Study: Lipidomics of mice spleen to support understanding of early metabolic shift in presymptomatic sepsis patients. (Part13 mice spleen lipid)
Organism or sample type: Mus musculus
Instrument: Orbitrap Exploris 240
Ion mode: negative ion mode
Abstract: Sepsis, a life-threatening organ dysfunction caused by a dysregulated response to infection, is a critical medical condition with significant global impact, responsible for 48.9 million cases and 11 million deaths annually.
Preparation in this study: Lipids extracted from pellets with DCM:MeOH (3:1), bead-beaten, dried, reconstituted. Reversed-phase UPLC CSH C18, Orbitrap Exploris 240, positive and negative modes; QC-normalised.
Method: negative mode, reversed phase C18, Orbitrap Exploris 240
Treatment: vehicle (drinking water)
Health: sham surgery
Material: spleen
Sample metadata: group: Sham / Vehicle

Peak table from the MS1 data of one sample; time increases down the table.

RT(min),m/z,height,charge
13.95,1269.218,4.1e5,-
13.95,981.650,2.6e5,-
13.95,1156.178,1.8e5,-
13.96,1342.190,3.1e5,-
13.96,1386.169,1.9e5,1
13.97,1203.178,8.3e5,-
13.97,1179.176,6.3e5,1
13.97,242.943,5.9e5,-
13.97,304.914,3.9e5,-
13.97,1112.306,1.9e5,-
13.98,1194.161,1.1e6,1
13.98,1204.178,1.0e6,1
13.98,1183.268,8.7e5,1
13.98,1277.100,8.3e5,1
13.98,1192.163,7.3e5,1
13.98,1202.193,4.6e5,-
13.98,1282.097,2.7e5,-
13.98,1212.222,1.9e5,-
13.98,1304.215,1.8e5,-
13.98,1214.221,1.5e5,-
14.00,1184.134,4.2e5,1
14.00,1182.127,2.5e5,1
14.00,1380.222,1.4e5,-
14.01,806.606,4.4e5,-
14.01,1382.217,1.3e5,-
14.03,507.121,5.7e5,1
14.03,1330.039,3.4e5,1
14.03,1328.039,2.3e5,1
14.03,820.643,2.0e5,1
14.03,1040.231,1.4e5,1
14.04,1154.162,6.8e5,1
14.04,1146.134,6.7e5,1
14.04,1144.133,5.4e5,1
14.04,1125.208,4.2e5,1
14.04,995.077,2.2e5,1
14.04,1234.262,1.7e5,1
14.04,803.104,1.6e5,-
14.05,1120.240,6.5e5,1
14.05,219.845,2.2e5,-
14.05,637.589,2.1e5,1
14.05,1114.228,2.0e5,-
14.05,748.136,2.0e5,-
14.05,856.687,1.9e5,-
14.05,371.901,1.5e5,-
14.05,205.988,1.3e5,-
14.06,789.144,7.0e5,1
14.06,1205.262,5.0e5,1
14.06,207.837,1.8e5,-
14.07,1209.259,2.8e5,-
14.07,205.840,1.4e5,-
14.08,215.868,1.3e5,-
14.09,720.371,4.5e5,1
14.09,710.631,2.0e5,1
14.09,808.621,1.8e5,1
14.10,668.575,2.5e5,1
14.10,1214.127,2.2e5,1
14.10,1270.071,1.8e5,1
14.12,678.604,6.2e5,1
14.12,756.591,3.3e5,1
14.12,1180.203,2.4e5,1
14.12,692.619,2.3e5,1
14.12,1185.179,1.9e5,1
14.12,695.594,1.7e5,1
14.13,1153.191,7.3e5,1
14.13,1229.204,6.9e5,1
14.13,1152.195,5.3e5,-
14.13,1150.138,5.0e5,-
14.13,1098.202,4.7e5,-
14.13,1151.195,4.2e5,-
14.13,1139.241,2.8e5,1
14.13,1148.145,2.8e5,1
14.13,652.588,2.7e5,1
14.13,1206.102,2.1e5,1
14.13,1152.131,1.9e5,-
14.13,1204.099,1.9e5,1
14.13,1140.109,1.6e5,-
14.13,1142.106,1.5e5,1
14.13,1344.163,1.5e5,-
14.15,832.645,4.7e5,1
14.15,910.659,3.5e5,1
14.15,1371.171,2.5e5,1
14.15,1421.180,1.9e5,1
14.15,210.950,1.4e5,-
14.15,493.242,1.4e5,-
14.16,1243.237,4.4e5,1
14.16,1320.256,4.1e5,1
14.16,1241.234,2.7e5,1
14.16,1285.193,2.0e5,1
14.16,261.892,1.8e5,-
14.16,996.077,1.6e5,-
14.16,221.842,1.6e5,-
14.17,521.083,2.5e5,-
14.17,888.669,2.4e5,1
14.17,1426.184,1.9e5,-
14.17,806.606,1.6e5,1
14.17,1313.203,1.4e5,1
14.18,1400.181,1.1e6,1
14.18,1424.176,2.3e5,-
14.18,1143.206,1.8e5,-
14.18,1145.205,1.6e5,-
14.18,522.083,1.4e5,-
14.19,1265.228,5.0e5,1
14.19,1461.202,3.4e5,1
14.19,1018.740,3.0e5,1
14.19,790.145,2.8e5,-
14.19,1101.192,2.6e5,1
14.19,875.144,2.0e5,-
14.19,1180.178,1.9e5,-
14.19,862.652,1.6e5,-
14.19,1192.101,1.5e5,1
14.19,1471.224,1.4e5,-
14.20,241.056,9.6e5,-
14.20,1347.323,7.8e5,1
14.20,1025.250,7.7e5,1
14.20,1189.236,6.9e5,-
14.20,1191.232,6.3e5,1
14.20,1353.189,6.0e5,1
14.20,1145.097,4.0e5,1
14.20,1424.242,3.3e5,-
14.20,791.144,3.1e5,-
14.20,1325.110,2.7e5,-
14.20,789.143,2.6e5,-
14.20,876.146,2.5e5,-
14.20,1358.186,2.5e5,-
14.20,1334.303,2.4e5,1
14.20,609.557,1.9e5,-
14.20,885.705,1.7e5,-
14.20,1438.164,1.7e5,1
14.20,1366.212,1.7e5,-
14.20,671.100,1.6e5,-
14.20,1474.123,1.6e5,1
14.20,1433.321,1.5e5,-
14.20,1416.143,1.5e5,-
14.20,1490.227,1.4e5,-
14.20,593.122,1.3e5,-
14.20,330.837,1.3e5,-
14.21,203.087,7.1e5,-
14.21,678.604,6.3e5,1
14.21,1099.272,5.5e5,1
14.21,203.074,3.5e5,-
14.21,1322.537,3.3e5,-
14.21,1429.113,2.9e5,-
14.21,201.071,2.4e5,-
14.21,1434.314,2.3e5,1
14.21,951.233,2.0e5,1
14.21,227.494,1.8e5,-
14.21,1058.243,1.6e5,-
14.21,1125.622,1.4e5,-
14.21,1298.222,1.3e5,-
14.22,995.665,5.2e5,1
14.22,1337.276,3.1e5,-
14.22,1063.653,3.1e5,1
14.22,849.661,3.0e5,1
14.22,445.085,2.8e5,-
14.22,1131.263,2.8e5,1
14.22,461.116,2.4e5,-
14.22,1129.264,2.3e5,-
14.22,876.681,2.2e5,-
14.22,758.606,2.2e5,-
14.22,1057.635,1.9e5,1
14.23,1410.216,1.0e6,-
14.23,1414.223,9.9e5,1
14.23,1420.245,6.5e5,1
14.23,989.648,1.9e5,-
14.23,917.649,1.9e5,1
14.23,1472.229,1.3e5,1
14.23,1354.307,1.2e5,1
14.25,1460.202,4.1e5,-
14.26,1162.163,2.8e5,-
14.26,421.226,1.3e5,-
14.27,1160.166,9.0e5,-
14.27,1310.185,8.9e5,1
14.27,1307.185,7.2e5,-
14.27,685.543,5.8e5,1
14.27,766.400,3.5e5,-
14.27,893.155,3.2e5,1
14.27,758.369,3.1e5,-
14.27,756.371,2.5e5,1
14.27,757.504,2.3e5,-
14.27,1430.118,1.8e5,1
14.27,768.399,1.8e5,-
14.27,1427.112,1.8e5,1
14.27,210.950,1.7e5,-
14.27,1447.238,1.6e5,-
14.27,684.546,1.5e5,-
14.27,1443.248,1.5e5,1
14.27,225.897,1.3e5,-
14.28,1364.209,4.0e5,-
14.28,1357.188,3.4e5,-
14.28,1415.145,2.6e5,1
14.28,1253.213,2.3e5,1
14.28,1326.198,1.8e5,1
14.28,1239.140,1.5e5,1
14.28,221.842,1.4e5,-
14.29,938.685,2.4e5,1
14.29,1144.206,1.5e5,1
14.29,803.105,1.3e5,1
14.30,1257.287,9.6e5,1
14.30,1286.238,1.6e5,1
14.31,1266.173,6.7e5,1
